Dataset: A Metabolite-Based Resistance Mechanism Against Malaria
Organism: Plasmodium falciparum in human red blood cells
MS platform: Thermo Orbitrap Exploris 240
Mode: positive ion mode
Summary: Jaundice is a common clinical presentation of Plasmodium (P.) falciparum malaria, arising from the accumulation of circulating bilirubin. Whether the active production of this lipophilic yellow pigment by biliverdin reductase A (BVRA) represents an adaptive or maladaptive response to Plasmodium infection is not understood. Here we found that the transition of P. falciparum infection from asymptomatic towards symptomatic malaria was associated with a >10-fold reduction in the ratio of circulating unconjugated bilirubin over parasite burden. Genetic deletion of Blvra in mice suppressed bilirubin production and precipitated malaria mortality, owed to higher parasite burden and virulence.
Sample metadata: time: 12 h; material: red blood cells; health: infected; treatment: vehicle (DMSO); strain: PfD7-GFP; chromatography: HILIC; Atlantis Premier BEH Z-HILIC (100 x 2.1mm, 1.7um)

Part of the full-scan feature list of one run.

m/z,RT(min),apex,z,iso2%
888.4095,16.66,2.2e5,-,-
795.1040,16.66,2.0e5,-,-
840.1051,16.66,1.6e5,-,-
893.5860,16.67,4.4e5,1,-
759.6507,16.67,4.2e5,1,-
800.6300,16.67,4.0e5,-,-
889.7037,16.67,3.1e5,-,-
844.9972,16.67,3.0e5,-,-
845.4408,16.67,3.0e5,-,-
797.8939,16.67,2.5e5,-,-
838.3306,16.67,2.3e5,-,-
845.3321,16.67,2.0e5,-,-
801.8388,16.67,2.0e5,-,-
887.4085,16.67,1.9e5,-,-
795.8406,16.67,1.7e5,-,-
805.4739,16.67,1.7e5,-,-
794.2609,16.67,1.3e5,-,-
799.6309,16.69,4.2e5,-,-
800.5772,16.69,4.2e5,-,-
844.7745,16.69,3.5e5,-,-
801.6284,16.69,3.4e5,-,-
896.1140,16.69,3.1e5,-,-
894.7621,16.69,2.9e5,-,-
840.8891,16.69,2.6e5,-,-
850.1098,16.69,2.5e5,3,-
795.5773,16.69,2.3e5,-,-
897.3479,16.69,2.2e5,-,-
848.8306,16.69,2.1e5,-,-
840.8311,16.69,2.0e5,-,-
796.6841,16.69,1.8e5,-,-
898.7024,16.69,1.7e5,-,-
860.0662,16.69,1.5e5,-,-
844.0523,16.71,5.2e5,-,-
758.4501,16.71,4.7e5,-,-
337.9690,16.71,3.6e5,1,37
845.1647,16.71,3.2e5,-,-
889.4681,16.71,3.1e5,-,-
891.5867,16.71,2.9e5,-,-
800.3673,16.71,2.9e5,-,-
192.0615,16.71,2.8e5,-,-
423.9545,16.71,2.7e5,-,-
894.8198,16.71,2.5e5,-,-
847.4405,16.71,2.5e5,-,-
795.4186,16.71,2.4e5,-,-
801.6809,16.71,2.4e5,-,-
843.2222,16.71,2.3e5,-,-
846.6053,16.71,2.3e5,1,62
806.6812,16.71,2.2e5,-,-
896.4665,16.71,2.2e5,-,-
801.8921,16.71,2.1e5,-,-
146.0296,16.71,2.1e5,-,-
838.6088,16.71,2.0e5,-,-
225.9863,16.71,2.0e5,-,-
851.4402,16.71,1.7e5,-,-
898.9404,16.71,1.6e5,-,-
123.0401,16.71,1.6e5,-,-
378.9955,16.71,1.6e5,-,-
893.2915,16.72,5.6e5,-,-
892.3518,16.72,5.4e5,-,-
893.5266,16.72,4.8e5,1,-
758.6500,16.72,4.2e5,-,-
846.2745,16.72,3.8e5,1,-
846.3307,16.72,3.7e5,3,-
797.8428,16.72,3.2e5,-,-
894.9375,16.72,3.1e5,-,-
801.7860,16.72,2.8e5,-,-
94.0449,16.72,2.8e5,-,-
839.3317,16.72,2.4e5,-,-
893.7048,16.72,2.3e5,-,-
309.9741,16.72,1.9e5,-,-
798.5263,16.74,4.5e5,-,-
722.3809,16.74,4.0e5,-,-
758.3499,16.74,3.9e5,-,-
848.9411,16.74,3.7e5,-,-
800.4718,16.74,2.9e5,-,-
894.7017,16.74,2.8e5,-,-
846.4425,16.74,2.8e5,-,-
801.7334,16.74,2.8e5,-,-
844.1091,16.74,2.8e5,-,-
758.2006,16.74,2.7e5,2,-
794.2082,16.74,2.6e5,-,-
756.4996,16.74,2.6e5,-,-
723.2391,16.74,2.6e5,-,-
760.3496,16.74,2.3e5,-,-
846.4964,16.74,2.3e5,-,-
845.3831,16.74,1.9e5,2,-
723.1929,16.74,1.8e5,-,-
799.8922,16.74,1.6e5,-,-
203.2227,16.74,1.6e5,-,-
805.3130,16.74,1.5e5,-,-
803.6812,16.74,1.2e5,-,-
891.8214,16.75,5.5e5,-,-
893.4095,16.75,5.2e5,1,-
843.9984,16.75,4.9e5,-,-
842.8883,16.75,4.4e5,-,-
800.4193,16.75,4.4e5,-,-
758.4002,16.75,4.2e5,-,-
845.0537,16.75,3.8e5,-,-
892.4105,16.75,3.6e5,-,-
800.7351,16.75,3.3e5,-,-
